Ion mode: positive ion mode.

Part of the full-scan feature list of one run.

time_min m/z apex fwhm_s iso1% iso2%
4.04 115.974 1.0e1 2 - -
4.05 330.537 3.3e1 4 - -
4.05 603.067 2.5e1 3 - -
4.06 1152.208 3.4e1 2 - -
4.06 445.086 3.3e1 3 - -
4.08 730.989 4.8e1 3 - -
4.08 478.540 2.1e1 2 - -
4.10 141.960 3.1e1 7 - -
4.10 169.978 1.2e1 3 - -
4.12 448.074 4.8e1 2 - -
4.12 581.109 2.8e1 4 - -
4.12 117.935 8.5e0 3 - -
4.13 151.043 4.1e1 3 - -
4.13 111.026 2.8e1 8 - -
4.13 141.965 2.8e1 5 - -
4.13 902.051 1.0e1 5 - -
4.13 110.020 8.1e0 3 - -
4.14 757.153 1.5e1 3 - -
4.14 145.934 8.0e0 6 - -
4.15 548.110 5.4e1 4 - -
4.15 1184.115 2.0e1 3 70 -
4.16 619.040 5.8e1 4 - -
4.16 592.064 5.3e1 3 - -
4.16 1182.119 4.7e1 3 - -
4.16 664.034 3.9e1 4 - -
4.16 591.577 1.9e1 5 - -
4.16 331.537 1.4e1 4 - -
4.16 636.030 9.1e0 3 - -
4.17 566.849 3.1e1 4 - -
4.17 310.029 2.2e1 4 - -
4.18 141.962 3.7e1 28 - -
4.18 593.090 2.1e1 5 - -
4.18 326.206 1.5e1 3 - -
4.18 111.984 1.0e1 3 - -
4.18 319.105 8.0e0 2 - -
4.19 181.046 4.3e1 3 - -
4.19 611.111 2.9e1 8 - -
4.19 587.094 3.5e1 3 - -
4.19 130.016 1.8e1 4 - -
4.19 102.015 1.6e1 6 - -
4.19 169.974 8.1e0 3 - -
4.20 186.952 3.3e1 6 - -
4.20 159.107 2.7e1 3 - -
4.21 159.963 9.1e0 3 - -
4.22 112.024 1.2e1 5 - -
4.23 758.180 1.8e1 3 - -
4.25 141.966 3.6e1 5 - -
4.25 110.021 1.0e1 3 - -
4.27 154.992 1.1e1 4 - -
4.27 145.931 8.1e0 6 - -
4.27 100.517 7.8e0 5 - -
4.28 434.089 2.8e1 5 - -
4.28 1244.147 2.7e1 2 - -
4.28 738.012 1.3e1 3 - -
4.28 946.084 8.1e0 3 - -
4.29 633.079 1.8e1 5 - -
4.29 594.121 1.2e1 8 - -
4.30 1242.147 5.2e1 3 - -
4.31 128.955 4.5e1 24 - -
4.31 110.023 1.7e1 9 - -
4.31 636.200 1.1e1 3 - -
4.31 613.119 7.1e0 4 - -
4.31 622.078 7.1e0 5 - -
4.32 186.960 3.1e1 4 - -
4.32 151.040 8.1e0 4 - -
4.32 116.975 7.1e0 4 - -
4.33 137.988 9.1e0 3 - -
4.34 737.096 2.2e1 4 - -
4.34 130.013 1.8e1 4 - -
4.35 186.956 3.1e1 5 - -
4.35 593.115 1.8e1 9 - -
4.36 579.138 4.5e1 4 - -
4.36 158.005 4.0e1 14 - -
4.36 111.023 3.4e1 16 - -
4.36 580.152 1.7e1 3 - -
4.36 111.990 1.6e1 6 - -
4.36 117.939 1.0e1 4 - -
4.37 128.959 3.5e1 4 - -
4.37 169.980 1.3e1 3 - -
4.38 145.935 1.3e1 8 - -
4.39 105.041 5.0e1 2 - -
4.39 156.969 1.1e1 8 - -
4.41 559.020 3.0e1 4 - -
4.41 102.019 2.0e1 12 - -
4.41 320.063 9.1e0 3 - -
4.41 100.516 8.1e0 6 - -
4.41 1249.225 3.0e1 2 - -
4.41 1411.230 2.9e1 2 - -
4.41 663.086 2.9e1 3 - -
4.41 768.029 1.9e1 4 - -
4.41 801.128 1.6e1 4 - -
4.42 649.093 4.4e1 4 - -
4.42 1271.227 3.0e1 3 - -
4.42 1275.246 1.3e1 2 - -
4.43 517.009 8.8e0 4 - -
4.44 116.978 8.1e0 3 - -
4.45 115.973 8.8e0 5 - -
4.46 112.954 1.1e1 3 - -
4.46 117.941 8.4e0 3 - -
4.47 130.010 1.7e1 7 - -
4.47 112.969 1.0e1 6 - -
4.48 143.958 7.1e0 3 - -
4.49 100.512 8.1e0 5 - -
4.50 736.677 1.2e1 4 - -
4.51 102.022 1.7e1 5 - -
4.52 593.110 3.4e1 6 - -
4.53 130.013 1.9e1 4 - -
4.53 159.966 1.1e1 4 - -
4.54 130.973 5.7e1 5 - -
4.54 128.957 4.5e1 18 - -
4.54 279.164 3.1e1 2 - -
4.54 126.962 8.1e0 3 - -
4.55 111.025 3.5e1 15 - -
4.55 169.972 9.3e0 3 - -
4.55 112.963 9.1e0 3 - -
4.56 577.116 2.6e1 3 - -
4.56 154.972 1.4e1 3 - -
4.57 757.136 5.7e1 4 - -
4.57 158.005 3.8e1 16 - -
4.57 111.986 1.8e1 9 - -
4.58 115.969 1.3e1 4 - -
4.59 158.002 4.6e1 5 - -
4.59 579.137 4.5e1 6 - -
4.61 159.971 1.2e1 6 - -
4.62 581.118 5.5e1 3 - -
4.62 186.955 4.2e1 16 - -
4.62 356.214 2.9e1 3 - -
4.62 110.024 1.6e1 6 - -
4.64 611.125 2.4e1 4 - -
4.66 609.140 4.7e1 3 - -
4.66 577.129 3.1e1 8 - -
4.66 669.125 2.5e1 3 - -
4.67 596.124 2.5e1 7 - -
4.67 115.972 1.0e1 7 - -
4.68 147.049 5.7e1 3 - -
4.69 145.934 1.1e1 6 - -
4.70 110.023 1.7e1 12 - -
4.70 169.989 9.1e0 4 - -
4.71 112.960 1.2e1 3 - -
4.71 100.514 9.6e0 4 - -
4.73 158.002 3.3e1 4 - -
4.75 169.979 1.6e1 5 - -
4.75 117.935 1.1e1 3 - -
4.76 111.024 3.8e1 21 - -
4.76 186.957 3.3e1 5 - -
4.76 112.019 2.2e1 7 - -
4.76 578.120 1.7e1 4 - -
4.76 100.512 7.1e0 3 - -
4.78 130.972 5.8e1 23 - -
4.78 112.962 1.0e1 3 - -
4.79 141.962 3.3e1 10 - -
4.79 130.011 1.8e1 16 - -
4.79 102.022 1.5e1 6 - -
4.80 145.936 1.7e1 5 - -
4.81 158.005 4.2e1 43 - -
4.82 595.119 4.6e1 4 - -
4.83 115.968 1.4e1 8 - -
4.84 112.960 1.2e1 3 - -
4.85 679.045 5.0e1 4 - -
4.85 815.139 4.5e1 3 - -
4.85 678.039 4.7e1 4 - -
4.85 828.103 4.3e1 3 - -
4.85 1625.239 3.9e1 5 - -
4.85 829.119 2.5e1 2 - -
4.85 854.582 1.8e1 3 - -
4.86 1572.298 2.8e1 4 - -
4.86 814.103 1.8e1 3 - -
4.88 827.076 3.8e1 4 - -
4.88 624.242 2.4e1 2 - -
4.88 111.989 1.5e1 6 - -
4.88 778.063 1.0e1 5 - -
4.88 143.046 8.1e0 4 - -
4.89 413.047 2.8e1 4 - -
4.90 171.996 1.1e1 8 - -
4.90 141.961 2.8e1 4 - -
4.90 625.134 2.3e1 5 - -
4.90 405.074 6.1e0 6 - -
4.91 347.064 5.6e1 3 - -
4.92 154.991 1.1e1 9 - -
4.93 128.954 5.1e1 3 - -
4.93 112.963 1.2e1 9 - -
4.96 581.116 4.1e1 4 - -
4.97 330.151 7.1e0 5 - -
4.99 115.969 2.1e1 7 - -
5.01 158.007 3.5e1 5 - -
5.01 100.516 8.8e0 5 - -
5.01 111.022 4.3e1 5 - -
5.01 130.012 2.3e1 6 - -
5.01 110.024 1.7e1 14 - -
5.01 182.968 1.1e1 6 - -
5.02 143.960 9.1e0 4 - -
5.03 638.142 2.6e1 3 - -
5.03 1330.184 1.3e1 2 - -
5.03 114.971 1.1e1 5 - -
5.03 538.226 9.1e0 4 - -
5.04 493.111 1.4e1 4 - -
5.04 534.176 1.2e1 3 - -
5.05 139.985 7.3e0 7 - -
5.08 1071.257 9.1e0 2 - -
5.10 145.933 1.5e1 11 - -
